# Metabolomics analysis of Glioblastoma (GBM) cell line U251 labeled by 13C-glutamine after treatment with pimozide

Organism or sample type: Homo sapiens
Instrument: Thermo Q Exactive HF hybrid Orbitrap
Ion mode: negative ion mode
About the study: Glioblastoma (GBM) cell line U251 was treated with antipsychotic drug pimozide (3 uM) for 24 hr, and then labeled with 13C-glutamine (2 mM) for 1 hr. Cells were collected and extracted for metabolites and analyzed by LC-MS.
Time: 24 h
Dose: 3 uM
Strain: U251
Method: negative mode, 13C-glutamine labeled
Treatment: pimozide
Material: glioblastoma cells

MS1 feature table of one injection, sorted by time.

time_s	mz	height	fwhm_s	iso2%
150	310.090	8.7e5	24	-
150	396.045	3.8e5	30	-
150	115.022	5.8e5	21	-
150	344.032	3.1e5	31	-
150	401.062	2.6e5	33	-
150	404.052	1.9e5	23	-
151	309.087	1.0e6	24	-
151	618.177	4.3e5	12	-
151	640.158	2.9e5	16	-
151	334.078	2.3e5	30	-
151	111.009	9.2e5	21	-
151	613.161	2.8e5	12	-
151	349.049	2.3e5	31	-
151	635.142	1.8e5	16	-
154	114.019	4.7e5	21	-
154	197.038	4.6e5	20	-
154	162.023	2.1e5	46	-
155	154.994	1.8e5	4	-
155	118.014	1.1e6	4	-
155	182.990	4.3e5	4	-
155	187.004	4.1e5	4	-
155	74.024	3.2e5	3	-
155	176.976	3.0e5	3	-
155	117.010	5.2e5	3	-
155	71.014	2.8e5	4	22
155	172.962	2.6e5	4	-
155	235.027	1.9e5	2	-
155	116.007	2.7e5	3	-
156	304.078	2.0e5	15	-
159	217.083	5.8e5	24	-
165	159.030	3.1e5	17	-
168	163.839	2.2e5	29	-
169	166.833	3.2e5	31	-
169	132.868	8.7e5	87	-
169	259.004	3.3e5	8	-
170	158.847	6.2e5	30	-
170	134.865	8.7e5	41	-
171	136.863	3.2e5	40	-
175	137.036	1.8e5	17	-
175	118.014	4.3e5	13	-
175	187.005	1.9e5	13	-
176	189.060	3.0e5	8	-
176	115.004	1.6e6	14	-
176	117.010	2.2e5	13	-
177	119.017	1.7e6	14	-
177	128.035	1.8e6	22	-
177	191.011	2.1e5	18	-
179	130.051	2.7e5	6	70
179	201.039	3.1e5	21	-
179	332.893	2.4e5	5	-
179	209.032	2.8e5	5	-
181	289.067	3.9e5	26	-
182	160.062	4.5e5	18	-
182	178.026	1.8e5	15	-
183	281.855	3.5e5	21	-
183	275.845	3.3e5	17	-
183	277.841	2.9e5	17	-
183	297.887	2.6e5	19	-
184	293.893	8.3e5	21	-
184	295.890	7.9e5	19	-
185	190.928	5.7e5	135	-
185	288.876	2.5e5	18	-
186	290.873	2.3e5	18	-
190	148.007	2.1e5	4	-
192	146.939	2.8e5	131	-
199	144.030	3.8e5	4	-
199	183.834	1.9e5	23	-
199	200.805	1.9e5	25	-
200	255.822	1.8e6	28	-
200	257.819	1.8e6	27	-
200	259.816	6.6e5	26	-
201	181.837	5.7e5	25	-
202	179.841	6.6e5	26	-
203	209.833	7.9e5	20	-
204	201.802	1.6e6	27	-
204	215.868	4.9e5	21	-
204	127.870	4.4e5	20	-
204	217.865	3.3e5	20	-
204	196.811	3.1e5	26	-
205	125.873	6.7e5	20	-
205	198.808	3.7e5	26	-
205	193.815	8.1e5	26	-
205	172.842	3.8e5	16	-
205	174.840	4.0e5	16	-
206	277.860	5.0e5	7	94
206	283.871	3.2e5	6	-
206	281.874	3.4e5	7	-
208	259.004	2.5e5	23	-
208	206.973	1.9e5	89	-
210	198.075	5.8e5	7	-
210	290.928	3.6e5	7	-
210	276.016	1.9e5	8	-
210	292.925	3.5e5	7	33
211	148.007	3.2e5	12	-
213	209.032	1.9e5	14	-
213	238.025	3.4e5	10	-
214	340.908	2.0e5	11	-
214	280.042	3.0e5	6	-
215	248.054	1.2e6	11	-
215	281.035	9.3e5	7	-
